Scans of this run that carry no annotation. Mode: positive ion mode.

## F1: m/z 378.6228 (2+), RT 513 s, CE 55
peaks = [(56.9657, 5), (175.0279, 8), (178.0779, 45), (179.0859, 100), (180.0891, 14), (200.0230, 6), (218.0340, 6), (241.0537, 10), (253.0537, 8), (255.0331, 4), (271.0645, 9), (273.0437, 13), (291.0545, 3)]

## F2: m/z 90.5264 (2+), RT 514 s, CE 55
peaks = [(56.9656, 26), (65.6923, 18), (65.6943, 18), (67.7647, 15), (68.3170, 14), (68.3475, 17), (68.3656, 22), (68.9529, 28), (71.1316, 15), (72.9379, 21), (74.1274, 15), (87.0046, 32), (102.4779, 15), (104.8692, 16), (113.9641, 100), (115.9645, 36), (120.2659, 15), (131.9747, 30)]

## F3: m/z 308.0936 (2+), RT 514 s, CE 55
peaks = [(56.9656, 5), (154.0176, 5), (154.9075, 4), (172.0283, 8), (178.0779, 78), (179.0858, 100), (180.0890, 11), (190.0387, 12), (197.9134, 5), (208.0495, 5), (241.0537, 13), (255.0327, 6), (259.0640, 4), (273.0435, 17), (292.1010, 4), (320.9853, 3)]

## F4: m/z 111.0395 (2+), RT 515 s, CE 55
peaks = [(63.2885, 32), (65.6772, 30), (68.3285, 30), (68.4943, 27), (69.0706, 92), (69.0900, 29), (70.9426, 100), (74.1644, 31), (78.9951, 46), (88.3734, 32), (88.9529, 34), (96.5312, 96), (97.0104, 36), (105.0036, 50), (105.5366, 70), (115.7617, 27), (125.2901, 27), (149.1207, 27)]

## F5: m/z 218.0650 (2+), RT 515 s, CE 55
peaks = [(56.9656, 12), (68.0504, 5), (70.0659, 7), (72.9378, 7), (84.0815, 25), (114.0554, 5), (138.9947, 5), (141.9952, 21), (160.0058, 11), (164.0233, 5), (177.0703, 7), (178.0778, 42), (179.0862, 100), (180.0890, 37), (192.0453, 6), (202.6790, 12), (203.1434, 7), (304.8831, 5)]

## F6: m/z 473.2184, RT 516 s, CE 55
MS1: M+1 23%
peaks = [(110.0717, 8), (178.0779, 62), (179.0858, 100), (180.0891, 6)]

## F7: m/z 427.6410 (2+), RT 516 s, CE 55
peaks = [(154.0178, 4), (172.0282, 7), (178.0779, 45), (179.0858, 100), (180.0890, 15), (187.1022, 3), (190.0388, 11), (202.4444, 5), (205.1130, 5), (208.0495, 5), (241.0538, 11), (255.0330, 4), (271.0640, 4), (273.0433, 10), (292.1010, 6), (304.8737, 4), (324.0908, 3), (394.0959, 3)]

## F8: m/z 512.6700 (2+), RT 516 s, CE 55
peaks = [(114.0553, 7), (116.0709, 4), (178.0779, 38), (179.0858, 100), (180.0891, 13), (241.0537, 22), (253.0538, 7), (255.0330, 10), (259.0646, 6), (271.0644, 6), (273.0435, 27), (291.0548, 6), (292.1011, 12), (304.8733, 5), (306.0803, 3), (310.1117, 4), (324.0905, 6), (394.0961, 6)]

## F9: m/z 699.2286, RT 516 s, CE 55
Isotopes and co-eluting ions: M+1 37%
peaks = [(70.0659, 8), (98.0606, 5), (148.0550, 29), (158.0394, 49), (160.0550, 15), (171.0709, 3), (176.0500, 13), (178.0779, 54), (179.0858, 100), (180.0891, 7), (199.1024, 7), (211.1024, 5), (237.0815, 6), (255.0922, 3)]

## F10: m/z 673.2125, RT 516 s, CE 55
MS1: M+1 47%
peaks = [(70.0659, 8), (132.0238, 13), (134.0394, 6), (148.0550, 17), (158.0394, 28), (176.0500, 8), (178.0779, 52), (179.0858, 100), (180.0890, 8), (184.0551, 3), (185.0867, 9), (201.0815, 3), (211.0659, 4)]

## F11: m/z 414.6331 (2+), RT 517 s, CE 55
peaks = [(119.0859, 8), (164.0232, 9), (178.0778, 39), (179.0858, 100), (180.0891, 10), (182.0338, 4), (311.1010, 6)]

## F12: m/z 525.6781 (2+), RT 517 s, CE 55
peaks = [(114.0553, 12), (116.0709, 6), (178.0779, 36), (179.0858, 100), (180.0890, 13), (223.0431, 5), (241.0537, 32), (253.0539, 7), (255.0330, 15), (259.0645, 10), (271.0647, 6), (273.0435, 34), (274.0471, 4), (291.0544, 6), (292.1009, 15), (322.1117, 4), (324.0909, 7), (394.0962, 4)]

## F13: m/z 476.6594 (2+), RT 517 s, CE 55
peaks = [(70.0659, 4), (178.0779, 42), (179.0858, 100), (180.0891, 13), (241.0537, 13), (253.0539, 4), (255.0332, 5), (259.0643, 4), (271.0640, 3), (273.0435, 15), (291.0535, 3), (292.1009, 7), (304.8741, 4), (310.1118, 3), (324.0904, 5), (394.0968, 4)]

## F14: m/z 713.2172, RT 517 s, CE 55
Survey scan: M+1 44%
peaks = [(154.0177, 6), (172.0282, 8), (179.0858, 11), (223.0432, 15), (241.0536, 87), (253.0537, 11), (255.0329, 37), (259.0642, 25), (264.0698, 9), (271.0280, 10), (271.0641, 9), (273.0434, 100), (291.0540, 18), (292.1009, 23), (296.0595, 9), (306.0803, 7), (310.1115, 7), (324.0908, 11)]

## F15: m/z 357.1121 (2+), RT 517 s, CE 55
peaks = [(69.0706, 6), (70.0659, 8), (88.0763, 12), (106.0867, 8), (178.0779, 69), (179.0859, 100), (180.0889, 11), (223.0430, 5), (241.0538, 23), (253.0534, 6), (255.0330, 14), (259.0643, 7), (271.0645, 4), (273.0435, 25), (291.0536, 5), (292.1010, 12), (304.8685, 5), (324.0914, 7)]

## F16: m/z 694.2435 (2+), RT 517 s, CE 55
peaks = [(114.0553, 11), (116.0709, 8), (178.0779, 36), (179.0857, 100), (180.0890, 12), (223.0433, 6), (241.0537, 34), (253.0537, 9), (255.0330, 13), (259.0644, 9), (271.0643, 9), (273.0435, 39), (291.0541, 8), (292.1010, 19), (310.1116, 5), (322.1118, 5), (324.0909, 10), (394.0963, 8)]

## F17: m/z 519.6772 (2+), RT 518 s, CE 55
peaks = [(114.0554, 8), (116.0710, 5), (161.0122, 3), (178.0779, 37), (179.0859, 100), (180.0891, 16), (186.0076, 30), (204.0182, 24), (209.0233, 4), (241.0538, 10), (255.0332, 5), (273.0436, 12), (292.1017, 5), (324.0915, 3), (364.0856, 3)]

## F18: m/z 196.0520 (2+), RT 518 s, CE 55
peaks = [(56.9656, 26), (70.0659, 5), (97.9920, 5), (128.0022, 11), (141.9951, 8), (146.0126, 8), (152.0622, 4), (153.0702, 6), (164.0231, 10), (165.0704, 4), (167.0858, 20), (168.0889, 4), (177.0704, 5), (178.0779, 61), (179.0859, 100), (180.0891, 12), (182.0337, 4), (203.5220, 4)]

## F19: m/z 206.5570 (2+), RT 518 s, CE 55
peaks = [(61.9316, 17), (65.6951, 18), (65.7610, 18), (71.1361, 18), (71.2697, 16), (77.3695, 17), (88.2768, 18), (92.4988, 19), (95.0860, 21), (122.0325, 17), (178.0777, 52), (179.0857, 100), (179.1174, 16), (203.2875, 37), (203.2988, 82), (290.8562, 18), (304.8625, 25), (304.8819, 23)]

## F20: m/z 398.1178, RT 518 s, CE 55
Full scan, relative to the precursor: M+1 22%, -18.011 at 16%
peaks = [(70.0660, 4), (81.0706, 3), (102.0919, 3), (158.0394, 14), (176.0502, 5), (178.0779, 41), (179.0858, 100), (180.0891, 11)]

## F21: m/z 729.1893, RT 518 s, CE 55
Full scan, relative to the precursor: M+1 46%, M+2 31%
peaks = [(139.9794, 13), (165.0700, 100), (166.0778, 9), (178.0778, 10), (179.0859, 16), (181.0649, 5), (223.0206, 7), (239.0154, 36), (252.9947, 20), (255.0104, 7), (268.9896, 26), (271.0052, 30), (287.0002, 11), (288.0471, 20), (294.0211, 6), (308.0732, 27), (320.0369, 5), (322.0526, 22)]

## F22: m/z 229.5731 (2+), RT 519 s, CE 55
peaks = [(56.9656, 10), (70.0658, 5), (136.0071, 5), (154.0176, 28), (172.0281, 34), (177.0337, 3), (178.0778, 37), (179.0857, 100), (180.0889, 14), (188.0232, 5), (190.0387, 16), (195.0443, 4), (208.0493, 6)]

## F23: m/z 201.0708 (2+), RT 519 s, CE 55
peaks = [(68.0502, 3), (70.0658, 4), (128.0558, 15), (138.0401, 4), (146.0663, 9), (156.0507, 28), (157.0513, 3), (172.0456, 15), (178.0778, 63), (179.0858, 100), (180.0889, 13), (190.0560, 9)]

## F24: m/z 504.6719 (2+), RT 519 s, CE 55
peaks = [(70.0658, 9), (114.0553, 4), (172.0284, 3), (178.0777, 42), (179.0857, 100), (180.0889, 14), (190.0388, 5), (241.0535, 18), (253.0536, 5), (255.0329, 7), (259.0643, 6), (271.0637, 5), (273.0433, 22), (291.0537, 4), (292.1007, 10), (310.1112, 3), (324.0905, 5), (394.0960, 4)]

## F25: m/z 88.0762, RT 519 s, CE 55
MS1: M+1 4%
peaks = [(65.9768, 1), (79.0357, 1), (88.0762, 100)]

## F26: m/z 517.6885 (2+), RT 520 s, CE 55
peaks = [(114.0553, 11), (116.0709, 7), (128.0558, 17), (146.0664, 8), (156.0505, 4), (178.0778, 36), (179.0857, 100), (180.0890, 13), (306.1341, 9), (308.1133, 7)]

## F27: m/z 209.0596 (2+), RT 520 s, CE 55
peaks = [(56.9656, 14), (70.0659, 5), (136.0071, 6), (153.0699, 4), (154.0176, 36), (172.0281, 34), (178.0778, 47), (179.0858, 100), (180.0890, 16), (181.0648, 15), (188.0229, 5), (190.0387, 14)]

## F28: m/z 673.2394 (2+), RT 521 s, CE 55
peaks = [(114.0553, 5), (116.0712, 4), (132.0237, 4), (158.0394, 8), (178.0779, 37), (179.0857, 100), (180.0891, 10), (241.0537, 18), (253.0537, 5), (255.0330, 6), (259.0645, 6), (265.1649, 4), (271.0645, 5), (273.0435, 21), (291.0541, 4), (292.1011, 10), (324.0911, 5), (394.0966, 6)]

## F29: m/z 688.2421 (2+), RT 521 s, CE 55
peaks = [(114.0554, 7), (116.0710, 5), (178.0779, 39), (179.0858, 100), (180.0891, 14), (186.0076, 18), (204.0182, 16), (241.0538, 22), (253.0540, 7), (255.0330, 9), (259.0643, 7), (271.0640, 6), (273.0436, 27), (281.1426, 9), (291.0541, 5), (292.1010, 11), (324.0910, 7), (351.1849, 6)]

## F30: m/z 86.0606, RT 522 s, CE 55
peaks = [(68.0502, 1), (69.0342, 12), (69.0706, 1), (86.0606, 100)]

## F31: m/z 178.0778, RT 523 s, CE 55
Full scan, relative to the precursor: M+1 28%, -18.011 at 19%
peaks = [(152.0621, 1), (176.0622, 1), (178.0775, 100)]

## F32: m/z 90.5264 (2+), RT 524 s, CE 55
peaks = [(56.9656, 22), (63.2547, 8), (65.0393, 27), (66.0651, 8), (68.9529, 11), (72.9377, 20), (74.4891, 8), (77.5702, 9), (87.0046, 27), (95.2574, 8), (97.3500, 8), (98.5127, 13), (113.9640, 100), (115.9643, 19), (131.9743, 29), (133.9747, 10), (159.5715, 8), (163.4453, 8)]

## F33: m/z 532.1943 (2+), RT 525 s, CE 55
peaks = [(84.0814, 6), (114.0553, 4), (130.0865, 3), (154.0177, 5), (172.0284, 7), (178.0779, 44), (179.0858, 100), (180.0891, 14), (190.0388, 14), (208.0495, 5), (213.0549, 6), (241.0538, 11), (253.0534, 3), (255.0330, 4), (273.0436, 12), (292.1011, 6), (324.0908, 4), (326.1026, 6)]

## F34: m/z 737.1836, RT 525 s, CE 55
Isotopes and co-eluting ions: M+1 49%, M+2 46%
peaks = [(70.0659, 10), (132.9866, 8), (133.9945, 4), (165.0700, 100), (166.0734, 6), (177.9842, 5), (178.0778, 11), (179.0858, 21), (179.9998, 4), (298.0570, 26), (339.0836, 3)]

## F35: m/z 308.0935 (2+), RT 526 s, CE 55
peaks = [(56.9656, 6), (84.0813, 7), (154.0176, 6), (165.0699, 9), (167.0859, 5), (172.0285, 9), (178.0779, 63), (179.0859, 100), (180.0889, 12), (190.0390, 12), (197.0599, 4), (208.0494, 4), (241.0540, 14), (259.0646, 5), (273.0436, 16), (275.0862, 3), (292.1013, 6), (324.0912, 3)]

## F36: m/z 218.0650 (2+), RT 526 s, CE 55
peaks = [(68.6546, 6), (70.0659, 12), (71.4630, 8), (72.9378, 10), (90.9481, 7), (138.0135, 6), (141.9952, 54), (143.9954, 8), (160.0056, 19), (165.0700, 7), (177.0703, 6), (178.0780, 55), (179.0859, 100), (180.0889, 30), (202.6616, 10), (202.6730, 27), (203.1427, 6), (304.8689, 25)]

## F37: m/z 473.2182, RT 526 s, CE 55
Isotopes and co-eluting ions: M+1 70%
peaks = [(110.0717, 7), (154.9078, 3), (178.0778, 58), (179.0857, 100), (180.0891, 7), (320.9855, 8)]

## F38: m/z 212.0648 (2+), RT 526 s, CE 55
peaks = [(60.9585, 11), (70.0658, 27), (86.0970, 10), (98.0605, 10), (104.9083, 11), (122.0842, 70), (158.0104, 15), (160.0550, 21), (169.0760, 23), (176.0211, 19), (177.0452, 9), (178.0779, 81), (179.0861, 100), (180.0891, 21), (193.0762, 13), (202.8729, 11), (202.8848, 9), (304.8796, 13)]

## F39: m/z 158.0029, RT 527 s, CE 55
peaks = [(70.0658, 5), (78.9977, 24), (86.0970, 17), (97.0081, 100), (98.0605, 3), (106.9924, 30), (120.0239, 15), (125.0027, 50), (130.0081, 7), (146.0393, 6), (148.0186, 7)]

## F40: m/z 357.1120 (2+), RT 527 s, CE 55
peaks = [(178.0778, 68), (179.0858, 100), (180.0890, 12), (202.3635, 6), (223.0433, 7), (241.0537, 24), (253.0537, 7), (255.0329, 14), (259.0637, 6), (271.0276, 3), (271.0639, 5), (273.0434, 31), (274.0465, 3), (291.0538, 4), (292.1011, 12), (306.0797, 4), (310.1112, 4), (324.0898, 7)]

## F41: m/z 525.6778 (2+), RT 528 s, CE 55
peaks = [(114.0553, 15), (116.0709, 8), (178.0779, 39), (179.0857, 100), (180.0891, 12), (223.0431, 7), (241.0536, 33), (253.0538, 8), (255.0329, 18), (259.0644, 9), (271.0638, 9), (273.0435, 36), (291.0538, 8), (292.1010, 15), (306.0803, 5), (310.1108, 5), (324.0907, 10), (394.0964, 7)]

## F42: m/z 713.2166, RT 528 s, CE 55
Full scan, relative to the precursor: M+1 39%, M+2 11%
peaks = [(56.9656, 6), (154.0176, 7), (172.0281, 8), (179.0858, 8), (223.0431, 17), (241.0536, 90), (253.0536, 12), (255.0329, 41), (259.0642, 23), (264.0696, 8), (271.0279, 11), (271.0642, 11), (273.0434, 100), (291.0540, 19), (292.1008, 25), (296.0594, 7), (310.1113, 6), (324.0909, 14)]

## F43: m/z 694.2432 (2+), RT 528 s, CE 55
peaks = [(114.0553, 12), (116.0710, 7), (178.0778, 37), (179.0857, 100), (180.0890, 11), (223.0435, 5), (241.0537, 36), (253.0536, 10), (255.0330, 16), (259.0645, 10), (271.0643, 10), (273.0435, 36), (291.0541, 7), (292.1009, 17), (306.0804, 6), (310.1109, 5), (324.0907, 10), (394.0965, 9)]

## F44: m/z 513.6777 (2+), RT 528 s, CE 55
peaks = [(114.0555, 5), (116.0708, 3), (178.0779, 40), (179.0859, 100), (180.0892, 17), (241.0537, 17), (253.0538, 8), (255.0331, 6), (259.0645, 6), (271.0642, 7), (273.0435, 19), (274.0471, 3), (291.0537, 4), (292.1010, 6), (324.0914, 4)]

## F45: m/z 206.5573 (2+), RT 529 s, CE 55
peaks = [(63.2548, 15), (66.3349, 13), (67.0550, 15), (71.2122, 14), (77.3926, 13), (82.7403, 14), (88.0220, 16), (91.0548, 16), (92.6290, 14), (95.0862, 15), (107.2896, 13), (178.0784, 61), (179.0862, 86), (180.0890, 18), (189.9487, 14), (190.0122, 14), (224.0503, 15), (304.8755, 100)]

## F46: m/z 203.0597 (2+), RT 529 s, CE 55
peaks = [(56.9656, 32), (112.0074, 3), (114.0229, 3), (130.0177, 6), (132.0334, 6), (142.0178, 10), (160.0282, 13), (178.0388, 9), (178.0779, 57), (179.0859, 100), (180.0891, 17), (196.0496, 5)]

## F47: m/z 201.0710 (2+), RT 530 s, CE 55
peaks = [(68.0502, 4), (70.0658, 6), (128.0559, 14), (138.0400, 5), (145.0232, 4), (146.0663, 9), (154.0283, 7), (156.0507, 27), (157.0518, 3), (172.0455, 13), (178.0779, 58), (179.0858, 100), (180.0892, 14), (190.0564, 8), (304.8713, 6)]

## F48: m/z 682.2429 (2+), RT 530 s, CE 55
peaks = [(114.0553, 7), (116.0710, 4), (178.0779, 36), (179.0858, 100), (180.0892, 13), (241.0537, 19), (253.0539, 8), (255.0331, 7), (259.0645, 6), (271.0643, 7), (273.0435, 22), (291.0539, 5), (292.1012, 10), (322.1119, 4), (324.0906, 5), (376.0867, 3), (394.0962, 7)]

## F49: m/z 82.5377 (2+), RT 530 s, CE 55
peaks = [(55.0551, 22), (56.0504, 5), (56.6185, 6), (56.9656, 100), (58.5054, 8), (60.9585, 6), (67.5106, 24), (71.0298, 43), (76.5158, 9), (80.0349, 12), (80.0583, 8), (82.5377, 15), (94.5196, 5), (100.0248, 15), (105.0744, 6), (118.0353, 6), (121.9583, 6), (148.9690, 8)]

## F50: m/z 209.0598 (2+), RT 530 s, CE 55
peaks = [(56.9656, 13), (70.0659, 5), (124.0074, 4), (136.0071, 8), (153.0701, 4), (154.0177, 36), (172.0282, 34), (178.0779, 51), (179.0858, 100), (180.0890, 15), (181.0649, 10), (188.0230, 5), (190.0388, 12), (202.3852, 4), (304.8753, 3)]

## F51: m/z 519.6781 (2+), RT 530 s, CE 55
peaks = [(114.0553, 8), (116.0710, 5), (178.0778, 43), (179.0858, 100), (180.0891, 12), (204.0904, 3), (223.0433, 5), (241.0537, 26), (253.0537, 9), (255.0328, 12), (259.0644, 8), (271.0644, 8), (273.0435, 30), (291.0540, 6), (292.1010, 14), (310.1114, 4), (324.0903, 7), (394.0959, 6)]

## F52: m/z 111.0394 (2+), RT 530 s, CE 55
peaks = [(55.0550, 50), (60.9168, 41), (63.2815, 45), (68.9528, 59), (68.9979, 44), (69.0705, 89), (70.9425, 100), (77.5718, 38), (78.9950, 56), (82.0658, 49), (84.5506, 36), (88.9529, 49), (96.5311, 59), (105.0036, 39), (105.5364, 62), (119.5130, 36), (159.5358, 42), (205.1143, 37)]

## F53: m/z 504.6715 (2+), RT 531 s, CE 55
peaks = [(70.0658, 5), (114.0552, 3), (172.0282, 3), (178.0778, 44), (179.0858, 100), (180.0891, 14), (190.0389, 4), (241.0537, 15), (253.0540, 5), (255.0327, 5), (259.0645, 5), (271.0641, 4), (273.0435, 18), (291.0546, 3), (292.1009, 9), (324.0911, 5), (394.0969, 4)]

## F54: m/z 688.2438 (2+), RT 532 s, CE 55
peaks = [(114.0553, 7), (116.0709, 4), (146.0393, 8), (148.0551, 6), (158.0395, 10), (178.0779, 36), (179.0858, 100), (180.0891, 16), (241.0538, 21), (253.0538, 8), (255.0329, 8), (259.0644, 6), (271.0641, 6), (273.0436, 25), (291.0540, 5), (292.1011, 11), (324.0912, 6), (394.0964, 6)]

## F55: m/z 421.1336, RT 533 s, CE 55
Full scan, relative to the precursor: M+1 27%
peaks = [(158.0395, 16), (165.0701, 4), (176.0499, 6), (178.0779, 35), (179.0858, 100), (180.0892, 9)]

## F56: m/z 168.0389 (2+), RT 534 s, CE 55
peaks = [(56.9657, 26), (84.9604, 85), (102.9707, 19), (114.0404, 13), (136.0179, 16), (144.0335, 12), (145.0230, 53), (145.5251, 12), (152.0622, 92), (153.0657, 18), (154.0282, 81), (154.5300, 13), (163.0335, 17), (165.0701, 100), (166.0781, 24), (178.0778, 31), (179.0858, 15), (196.0525, 15)]

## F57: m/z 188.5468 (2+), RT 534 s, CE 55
peaks = [(56.9656, 22), (70.0659, 5), (86.0971, 4), (99.0446, 7), (112.0074, 5), (124.0074, 4), (128.9510, 5), (130.0177, 16), (136.0070, 5), (148.0282, 8), (154.0177, 27), (168.0571, 4), (172.0282, 28), (178.0778, 82), (179.0859, 100), (180.0891, 16), (195.0443, 4), (196.0520, 13)]

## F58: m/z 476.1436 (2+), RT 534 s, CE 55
peaks = [(70.0659, 4), (128.0559, 4), (178.0779, 40), (179.0858, 100), (180.0891, 14), (241.0537, 12), (253.0536, 4), (255.0332, 4), (259.0644, 4), (271.0642, 4), (273.0436, 14), (292.1009, 7), (324.0902, 4)]

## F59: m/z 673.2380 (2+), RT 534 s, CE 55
peaks = [(114.0554, 5), (132.0238, 3), (148.0551, 4), (158.0395, 8), (178.0779, 38), (179.0858, 100), (180.0891, 11), (185.0869, 3), (241.0538, 13), (255.0329, 4), (259.0644, 4), (273.0436, 15), (291.0540, 3), (292.1016, 6), (394.0966, 4)]

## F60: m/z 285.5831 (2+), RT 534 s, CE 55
peaks = [(56.9656, 18), (124.0073, 4), (142.0178, 3), (144.0334, 4), (153.0701, 6), (154.0176, 16), (172.0283, 22), (178.0779, 77), (179.0859, 100), (180.0891, 10), (188.0231, 6), (190.0389, 16), (197.0600, 13), (208.0494, 6), (241.0437, 4), (241.0541, 4), (256.2635, 4), (273.0435, 7)]

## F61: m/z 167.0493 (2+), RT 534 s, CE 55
peaks = [(55.9352, 10), (56.9657, 6), (84.9604, 66), (102.9708, 13), (114.0405, 6), (120.0812, 19), (120.9812, 5), (128.9510, 9), (145.0231, 4), (146.9616, 4), (152.0623, 50), (154.0284, 6), (165.0701, 100), (178.0779, 5), (194.0730, 5), (196.0520, 7), (202.7078, 7), (304.8752, 7)]

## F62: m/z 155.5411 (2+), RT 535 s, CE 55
peaks = [(56.9656, 3), (70.0659, 9), (72.9379, 100), (73.0767, 3), (90.9483, 47), (108.9586, 8), (113.9641, 84), (127.0869, 5), (131.9745, 30), (203.7222, 5)]

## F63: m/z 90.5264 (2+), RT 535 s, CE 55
peaks = [(55.1493, 8), (56.9656, 19), (60.9099, 9), (65.0393, 15), (68.4165, 11), (68.9529, 26), (72.9378, 23), (74.1392, 8), (74.3796, 9), (87.0047, 40), (88.0049, 11), (96.0970, 8), (108.9589, 10), (113.9640, 100), (115.9646, 20), (122.8807, 8), (131.9743, 23), (145.7144, 7)]

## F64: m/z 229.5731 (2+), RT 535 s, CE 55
peaks = [(56.9656, 9), (70.0659, 5), (136.0071, 4), (154.0177, 25), (172.0282, 33), (178.0778, 33), (179.0857, 100), (180.0890, 13), (188.0232, 4), (190.0388, 16), (195.0443, 4), (208.0493, 6)]

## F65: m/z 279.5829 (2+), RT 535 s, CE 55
peaks = [(56.9656, 21), (67.0551, 6), (81.0705, 6), (84.9603, 7), (95.0861, 7), (121.0652, 5), (132.0334, 4), (142.0176, 7), (149.0235, 35), (156.0508, 5), (160.0283, 9), (165.0704, 6), (178.0390, 9), (178.0779, 76), (179.0860, 100), (180.0891, 17), (197.0603, 8), (202.5509, 9)]

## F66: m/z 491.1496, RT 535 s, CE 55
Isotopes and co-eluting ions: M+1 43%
peaks = [(172.0284, 9), (178.0779, 22), (179.0859, 35), (223.0432, 10), (241.0537, 78), (253.0539, 12), (255.0331, 23), (259.0643, 31), (264.0701, 9), (271.0282, 10), (271.0642, 12), (273.0435, 100), (274.0471, 6), (291.0540, 25), (292.1011, 23), (296.0594, 11), (310.1114, 8), (324.0907, 15)]

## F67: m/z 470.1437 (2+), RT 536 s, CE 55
peaks = [(70.0659, 8), (104.0533, 3), (116.0710, 11), (178.0779, 43), (179.0858, 100), (180.0890, 18), (241.0537, 8), (253.0539, 3), (255.0332, 3), (259.0643, 4), (271.0644, 3), (273.0437, 9), (292.1011, 4)]

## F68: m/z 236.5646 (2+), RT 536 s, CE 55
peaks = [(56.9656, 41), (83.9763, 20), (101.9867, 9), (118.0655, 9), (144.0334, 8), (145.0231, 18), (146.0603, 14), (154.0282, 16), (154.9074, 13), (160.0551, 20), (165.0701, 17), (178.0778, 83), (179.0859, 100), (180.0889, 11), (191.0857, 34), (197.0598, 10), (254.0521, 16), (271.0280, 18)]

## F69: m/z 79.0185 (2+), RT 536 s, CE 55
peaks = [(51.0765, 15), (53.0030, 18), (53.6666, 16), (56.9657, 100), (61.3602, 14), (63.9985, 16), (65.5999, 16), (72.9379, 32), (76.5158, 36), (77.1677, 16), (85.5210, 22), (88.0678, 17), (90.9483, 30), (95.0497, 47), (97.0081, 56), (113.9639, 24), (135.8942, 16), (144.4170, 14)]

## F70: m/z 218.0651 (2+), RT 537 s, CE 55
peaks = [(50.3146, 6), (68.0503, 7), (70.0659, 13), (72.9378, 8), (74.4237, 5), (88.1297, 6), (141.9951, 48), (160.0060, 13), (176.0619, 6), (177.0700, 12), (177.8165, 5), (178.0780, 61), (179.0861, 100), (180.0891, 40), (195.0806, 8), (205.0763, 7), (206.4872, 10), (304.8692, 9)]

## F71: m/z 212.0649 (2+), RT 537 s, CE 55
peaks = [(56.9656, 9), (60.9585, 9), (68.0503, 9), (70.0659, 39), (86.0970, 12), (95.0860, 9), (98.0605, 16), (122.0842, 18), (158.0105, 14), (165.0699, 17), (169.0761, 32), (176.0212, 23), (178.0779, 71), (179.0861, 100), (180.0890, 24), (193.0761, 14), (203.2518, 22), (304.8756, 17)]

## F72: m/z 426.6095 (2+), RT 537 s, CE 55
peaks = [(120.0809, 3), (125.0154, 6), (154.0176, 9), (167.0856, 8), (172.0282, 10), (178.0778, 42), (179.0857, 100), (180.0889, 14), (188.0231, 4), (190.0388, 12), (208.0492, 6), (241.0541, 4), (273.0429, 4)]

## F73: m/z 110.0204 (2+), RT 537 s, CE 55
peaks = [(56.6352, 8), (61.0059, 7), (61.0510, 8), (67.0550, 35), (68.4530, 18), (68.9528, 100), (69.0706, 8), (77.3037, 8), (81.0705, 13), (83.0609, 9), (86.9933, 14), (92.6170, 8), (96.5313, 16), (100.0249, 33), (105.0036, 49), (107.4762, 20), (116.4815, 13), (118.0354, 10)]

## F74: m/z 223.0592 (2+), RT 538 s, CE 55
peaks = [(56.9656, 30), (93.0704, 5), (120.0811, 14), (130.0181, 4), (132.0333, 6), (142.0178, 8), (160.0282, 10), (165.0700, 14), (166.0790, 6), (178.0387, 9), (178.0778, 41), (179.0857, 100), (180.0890, 9), (196.0496, 5), (225.0430, 15), (227.0223, 7)]

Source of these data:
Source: Bacteroides fragilis
Mass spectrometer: Thermo Q-Exactive HF
Treatment: 13C-labelled inulin tracer
Material: microbial cells
Strain: ATCC 25285
Time: 24 h
Method: Fmoc-derivatization-LC-HRMS
Sample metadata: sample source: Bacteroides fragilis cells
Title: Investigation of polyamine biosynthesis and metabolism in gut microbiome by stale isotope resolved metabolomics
